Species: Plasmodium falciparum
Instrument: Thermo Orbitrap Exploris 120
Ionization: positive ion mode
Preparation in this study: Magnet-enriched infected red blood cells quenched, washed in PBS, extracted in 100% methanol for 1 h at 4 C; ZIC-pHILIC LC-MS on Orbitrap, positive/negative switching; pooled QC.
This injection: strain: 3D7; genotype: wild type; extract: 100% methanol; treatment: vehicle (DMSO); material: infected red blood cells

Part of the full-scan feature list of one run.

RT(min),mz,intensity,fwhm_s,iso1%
18.26,680.764,8.2e5,10,-
18.26,695.438,8.0e5,12,-
18.26,763.603,7.7e5,9,-
18.26,747.219,6.9e5,12,-
18.26,453.431,6.5e5,19,-
18.26,453.450,3.9e5,8,-
18.27,403.271,1.6e6,22,-
18.27,671.825,1.4e6,10,-
18.27,644.407,1.4e6,7,-
18.27,645.209,1.2e6,18,-
18.27,542.428,1.2e6,19,-
18.27,656.232,1.1e6,5,-
18.27,671.724,1.0e6,4,-
18.27,667.623,8.9e5,6,-
18.27,662.718,7.9e5,19,-
18.27,693.636,7.7e5,11,-
18.27,435.321,6.3e5,6,-
18.27,700.442,5.6e5,10,-
18.27,726.576,5.5e5,12,-
18.27,705.223,4.8e5,9,-
18.27,291.253,3.0e5,10,-
18.29,676.227,2.1e6,5,-
18.29,710.554,2.1e6,14,-
18.29,454.368,1.8e6,6,-
18.29,435.333,1.8e6,23,-
18.29,227.168,1.6e6,9,-
18.29,683.525,1.5e6,25,-
18.29,746.570,1.3e6,15,59
18.29,649.810,1.3e6,7,-
18.29,453.298,1.2e6,6,-
18.29,670.867,1.1e6,9,-
18.29,218.154,1.1e6,19,-
18.29,660.417,1.1e6,6,-
18.29,689.637,1.0e6,9,-
18.29,652.412,9.9e5,6,-
18.29,679.583,8.1e5,8,-
18.29,597.433,8.1e5,19,-
18.29,689.334,7.5e5,6,-
18.29,326.281,3.9e5,9,-
18.30,663.019,8.6e5,16,-
18.30,618.892,7.6e5,6,-
18.30,785.653,6.7e5,28,-
18.32,227.677,2.5e6,28,-
18.32,717.467,1.2e6,8,52
18.32,656.325,9.4e5,5,-
18.32,685.765,6.5e5,13,-
18.32,340.273,6.1e5,7,-
18.32,671.924,4.9e5,6,-
18.32,732.554,4.0e5,21,-
18.32,216.179,3.5e5,5,-
18.33,711.558,7.6e5,26,-
18.33,491.299,4.0e5,5,-
18.33,77.944,3.8e5,8,-
18.33,210.168,2.6e5,7,-
18.33,342.265,2.4e5,9,-
18.35,227.169,1.1e6,9,-
18.35,768.595,8.9e5,15,36
18.35,462.851,2.4e5,6,-
18.36,194.886,7.4e5,15,-
18.36,340.246,7.2e5,9,-
18.38,145.097,6.1e5,23,-
18.38,785.589,4.8e5,31,-
18.38,278.211,3.2e5,23,-
18.38,768.554,2.4e5,8,-
18.39,735.573,8.2e5,57,-
18.39,616.177,6.4e5,37,-
18.39,808.585,5.0e5,10,44
18.39,231.124,4.6e5,11,-
18.39,113.071,4.5e5,6,-
18.39,83.060,2.9e5,23,-
18.39,731.606,2.8e5,23,-
18.41,373.233,1.9e6,30,24
18.41,811.669,8.0e5,47,48
18.41,782.569,5.9e5,23,-
18.41,971.673,5.0e5,39,52
18.42,790.623,1.4e6,59,21
18.42,758.570,1.4e6,29,55
18.42,411.780,1.0e6,9,-
18.42,84.510,7.1e5,36,-
18.42,222.112,6.8e5,34,24
18.42,132.102,5.6e5,17,-
18.42,84.622,3.0e5,30,-
18.44,734.570,1.9e6,47,-
18.44,413.778,1.9e6,9,9
18.44,788.670,8.6e5,64,-
18.44,784.585,8.1e5,28,-
18.44,810.601,7.3e5,35,63
18.44,192.888,6.4e5,16,-
18.44,328.842,5.9e5,7,-
18.44,775.605,5.8e5,35,34
18.44,166.089,5.1e5,11,-
18.44,502.711,4.9e5,6,-
18.44,812.617,4.5e5,41,-
18.44,504.710,4.3e5,8,-
18.44,617.180,3.3e5,7,-
18.44,283.819,3.2e5,8,-
18.44,194.117,3.0e5,19,-
18.45,417.775,4.5e5,8,-
18.45,836.616,3.3e5,21,-
18.45,671.724,3.0e5,4,-
18.45,349.265,2.6e5,13,-
18.45,697.522,2.3e5,15,-
18.47,74.060,2.6e5,33,-
18.48,81.045,2.4e6,25,-
18.51,763.603,4.4e5,39,-
18.51,612.557,2.7e5,38,-
18.51,783.572,2.4e5,18,-
18.53,774.601,1.0e6,44,-
18.53,76.076,2.5e5,79,-
18.53,736.576,2.4e5,19,-
18.54,87.625,4.7e5,26,-
18.54,194.085,3.4e5,54,-
18.54,660.557,2.9e5,26,-
18.54,340.273,2.7e5,14,-
18.56,801.685,4.4e5,95,-
18.57,90.091,2.4e6,78,-
18.57,225.196,2.0e6,23,-
18.57,238.099,3.0e5,50,-
18.57,72.044,2.6e5,47,-
18.61,638.573,5.4e5,40,-
18.61,999.705,3.3e5,61,-
18.62,636.556,4.0e5,27,-
18.62,227.168,3.8e5,35,-
18.62,226.200,2.8e5,25,-
18.65,639.575,2.4e5,43,-
18.67,162.149,2.0e6,21,10
18.68,112.087,2.1e6,30,5
18.68,787.669,1.5e6,90,-
18.68,95.060,1.3e6,24,-
18.68,166.089,5.6e5,16,-
18.68,227.168,4.5e5,24,-
18.68,842.719,3.0e5,82,-
18.73,90.410,2.9e5,62,-
18.74,88.076,1.2e6,95,-
18.76,89.071,7.4e5,75,-
18.82,146.980,2.7e6,10,-
18.82,679.481,3.3e5,10,-
18.82,227.185,2.4e5,12,-
18.83,87.625,4.0e5,43,-
18.83,106.086,3.7e5,45,-
18.83,168.069,2.5e5,10,-
18.89,340.273,3.1e5,21,-
18.91,151.032,4.8e5,5,-
19.00,146.980,2.2e6,8,-
19.00,166.089,5.9e5,30,-
19.02,151.032,1.2e6,12,7
19.06,74.096,8.3e5,17,-
19.06,340.273,3.0e5,25,42
19.14,74.096,6.3e5,6,-
19.23,104.107,5.7e5,4,-
19.23,86.096,3.6e5,4,-
19.41,227.169,3.6e5,15,-
19.43,146.980,1.4e6,9,-
19.43,166.089,4.5e5,26,-
19.43,340.272,3.4e5,27,-
19.44,227.168,4.2e5,24,-
19.57,100.112,8.3e5,92,-
19.60,75.613,1.3e6,26,-
19.60,168.069,4.0e5,6,-
19.66,74.096,8.4e5,26,-
19.66,340.273,3.8e5,13,-
19.76,166.089,3.7e5,5,-
19.82,227.168,5.1e5,15,-
19.82,340.246,4.8e5,44,46
19.88,679.542,3.9e5,26,-
19.98,88.076,1.2e6,29,-
19.98,227.169,3.5e5,23,-
19.99,340.248,3.5e5,24,-
20.04,75.613,1.3e6,40,-
20.05,74.096,7.6e5,16,-
20.07,679.550,5.4e5,76,-
20.11,340.273,4.4e5,42,-
20.20,453.364,9.4e5,112,24
20.20,74.096,8.5e5,38,-
20.28,679.481,4.5e5,19,-
20.28,227.169,4.1e5,32,-
20.28,340.248,3.8e5,6,-
20.36,162.149,1.9e6,41,-
20.36,146.980,1.2e6,27,-
20.37,340.246,3.9e5,31,44
20.43,88.076,9.8e5,5,-
20.46,162.149,2.0e6,6,-
20.48,86.096,3.9e5,5,-
20.49,90.091,1.5e6,27,-
20.52,340.273,4.1e5,35,43
20.54,144.982,2.6e6,14,-
20.54,75.613,1.3e6,11,-
20.75,162.149,2.4e6,12,-
20.86,146.980,1.2e6,10,-
20.97,144.982,2.4e6,4,-
